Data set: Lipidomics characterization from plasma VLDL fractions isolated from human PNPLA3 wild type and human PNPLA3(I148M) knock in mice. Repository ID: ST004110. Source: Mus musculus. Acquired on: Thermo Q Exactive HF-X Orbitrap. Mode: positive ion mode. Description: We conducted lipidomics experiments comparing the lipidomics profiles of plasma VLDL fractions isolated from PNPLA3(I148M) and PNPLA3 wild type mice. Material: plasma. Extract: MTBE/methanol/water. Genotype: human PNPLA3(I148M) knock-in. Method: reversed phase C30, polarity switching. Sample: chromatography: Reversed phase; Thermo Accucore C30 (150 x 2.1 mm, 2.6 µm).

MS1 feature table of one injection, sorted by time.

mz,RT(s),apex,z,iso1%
725.6882,739,2.8e5,-,-
242.0349,739,2.6e5,-,-
706.5946,739,1.9e5,-,-
430.3644,739,1.6e5,-,-
213.1711,739,1.6e5,-,-
335.2555,739,1.2e5,-,-
227.1392,739,1.1e5,-,-
798.7205,740,3.7e5,1,54
749.7255,740,1.9e5,-,-
710.6958,740,1.6e5,-,-
785.6888,740,1.6e5,-,-
281.1723,740,1.4e5,-,-
306.0314,740,1.1e5,-,-
222.1715,740,1.1e5,-,-
786.5257,741,2.0e5,-,-
815.7157,741,1.9e5,-,-
315.1226,741,1.7e5,-,-
309.1674,741,1.2e5,-,-
717.6147,741,1.2e5,-,-
313.1169,741,1.1e5,-,-
392.2880,741,1.1e5,-,-
227.1007,742,1.2e5,-,-
791.6899,742,1.1e5,-,-
365.1927,742,1.0e5,-,-
309.2036,743,1.4e5,-,-
245.1363,744,1.0e5,-,-
740.6019,745,1.2e5,-,-
776.5740,745,1.2e5,-,-
629.5037,745,1.1e5,-,-
271.1766,745,9.3e4,-,-
610.1849,746,2.9e5,1,57
226.0993,747,1.2e5,-,-
506.5133,747,9.6e4,-,-
271.1882,747,9.4e4,-,-
739.5977,748,3.2e5,-,-
204.1596,748,1.5e5,-,-
287.1467,748,1.5e5,-,-
294.2279,748,1.1e5,-,-
253.1777,748,9.5e4,-,-
215.1756,748,9.4e4,-,-
381.3406,750,1.0e5,-,-
216.1596,750,1.0e5,-,-
222.1349,752,1.1e5,-,-
443.1832,753,1.7e5,-,-
392.2881,753,9.8e4,-,-
341.1570,753,9.6e4,-,-
218.1082,754,1.2e5,-,-
286.2378,754,1.0e5,-,-
211.1442,754,1.2e5,-,-
356.9096,754,1.2e5,-,-
281.1602,754,9.2e4,-,-
329.1935,755,1.7e5,-,-
329.0293,755,1.4e5,-,-
241.0698,755,1.0e5,-,-
321.2040,755,1.0e5,-,-
378.3214,755,9.8e4,-,-
280.0968,756,1.0e5,-,-
339.0518,756,9.8e4,-,-
295.2245,756,9.2e4,-,-
239.0803,757,1.1e5,-,-
328.2848,757,1.1e5,-,-
251.2232,757,1.0e5,-,-
217.1197,758,9.6e4,-,-
268.1022,758,9.5e4,-,-
356.2855,760,1.2e5,-,-
203.1505,760,1.1e5,-,-
549.4822,760,1.1e5,-,-
808.5858,761,1.0e5,-,-
457.2776,762,1.6e5,-,-
563.5341,762,1.3e5,-,-
266.1386,762,9.9e4,-,-
233.1537,763,1.3e5,-,-
338.2177,763,1.3e5,-,-
331.2092,763,1.0e5,-,-
345.0475,763,9.8e4,-,-
305.0293,763,9.4e4,-,-
291.1566,763,9.3e4,-,-
487.3612,763,9.2e4,-,-
226.0122,764,1.6e5,-,-
364.3057,764,9.2e4,-,-
277.2022,765,1.2e5,-,-
212.1759,765,1.1e5,-,-
414.2700,765,9.3e4,-,-
651.5677,766,2.1e5,1,59
212.1588,766,1.9e5,-,-
533.5413,766,1.4e5,-,-
208.1334,766,1.2e5,-,-
429.3190,766,1.1e5,-,-
327.2019,766,1.0e5,-,-
221.1537,766,9.1e4,-,-
393.3397,767,3.1e5,-,-
465.3969,767,1.9e5,-,-
601.4725,767,1.3e5,-,-
478.4822,767,1.1e5,-,-
207.1495,767,1.0e5,-,-
293.2088,768,1.1e5,-,-
256.0871,768,1.1e5,-,-
238.1661,768,1.0e5,-,-
232.1547,770,1.5e5,-,-
294.9391,770,1.3e5,-,-
344.0473,770,1.4e5,-,-
295.2493,770,9.9e4,-,-
214.0501,770,9.6e4,-,-
293.2700,771,1.0e5,-,-
595.5240,771,9.9e4,-,-
466.4050,772,2.1e5,-,-
784.5858,772,1.9e5,-,-
211.0929,772,1.4e5,-,-
280.0969,772,1.4e5,-,-
256.1909,772,1.4e5,-,-
207.0858,772,1.3e5,-,-
345.0475,772,9.4e4,-,-
683.4910,773,1.4e5,-,-
343.0451,773,1.2e5,-,-
249.1463,773,9.9e4,-,-
550.5395,774,1.2e5,-,-
432.2386,774,1.2e5,-,-
331.0317,774,1.1e5,-,-
645.4988,774,1.1e5,-,-
216.1458,774,1.1e5,-,-
243.0195,774,9.4e4,-,-
281.2337,774,9.3e4,-,-
749.5243,775,2.7e5,1,42
699.6408,775,2.4e5,1,60
235.1302,775,2.3e5,-,-
425.2875,775,1.5e5,-,-
231.1593,775,1.4e5,-,-
258.1563,775,1.3e5,-,-
333.2399,775,1.3e5,-,-
452.3584,775,1.2e5,-,-
227.2119,775,1.1e5,-,-
228.1458,775,1.0e5,-,-
368.3161,775,9.4e4,-,-
833.5708,776,3.0e5,1,59
701.4106,776,2.9e5,1,51
776.5485,776,2.9e5,-,-
269.1973,776,1.6e5,-,-
295.2245,776,1.3e5,-,-
305.1574,776,1.1e5,-,-
721.5085,777,2.9e5,1,65
792.5438,777,2.4e5,1,76
765.5394,777,1.7e5,-,-
778.5560,777,1.2e5,-,-
218.1082,777,1.1e5,-,-
754.5275,777,9.6e4,-,-
341.2302,777,9.1e4,-,-
722.5304,778,2.3e5,-,-
709.5176,778,2.1e5,-,-
202.1382,778,1.8e5,-,-
819.5547,778,2.0e5,-,-
321.2038,778,1.1e5,-,-
487.3611,778,1.0e5,-,-
339.3736,778,9.2e4,-,-
268.1399,779,1.5e5,-,-
251.2231,779,1.1e5,-,-
708.5131,780,3.4e5,-,-
354.2854,780,9.5e4,-,-
653.5702,781,2.1e5,-,-
294.2279,781,1.3e5,-,-
277.0695,783,1.7e5,-,-
335.2192,783,1.3e5,-,-
240.1900,783,1.2e5,-,-
421.3523,783,1.1e5,-,-
231.1202,784,1.4e5,-,-
506.5129,784,1.1e5,-,-
393.3350,785,1.9e5,-,-
267.1932,785,1.4e5,-,-
212.1758,785,1.3e5,-,-
777.5529,785,1.9e5,-,-
330.0315,785,1.5e5,-,-
343.2244,785,1.3e5,-,-
429.3191,785,1.3e5,-,-
212.1396,785,1.3e5,-,-
309.1673,785,9.5e4,-,-
733.5078,786,2.7e5,-,-
392.2878,786,1.4e5,-,-
223.0701,787,2.8e5,-,-
785.6880,787,2.3e5,-,-
313.1620,787,1.6e5,-,-
542.4271,787,1.3e5,-,-
911.5733,788,2.8e5,1,54
770.6909,788,1.9e5,-,-
323.1828,788,1.8e5,-,-
268.1024,788,1.8e5,-,-
706.5955,788,1.8e5,-,-
245.1363,788,1.3e5,-,-
721.6206,788,1.2e5,-,-
546.2867,788,1.2e5,-,-
730.6659,789,3.7e5,-,-
772.5865,789,3.2e5,-,-
791.5695,789,2.8e5,-,-
761.6862,789,2.2e5,-,-
305.0293,789,2.1e5,-,-
875.7578,789,2.0e5,-,-
859.7612,789,1.8e5,-,-
265.0037,789,1.7e5,-,-
249.1709,789,1.6e5,-,-
228.1169,789,1.5e5,-,-
512.3021,789,1.4e5,-,-
726.6951,789,1.3e5,-,-
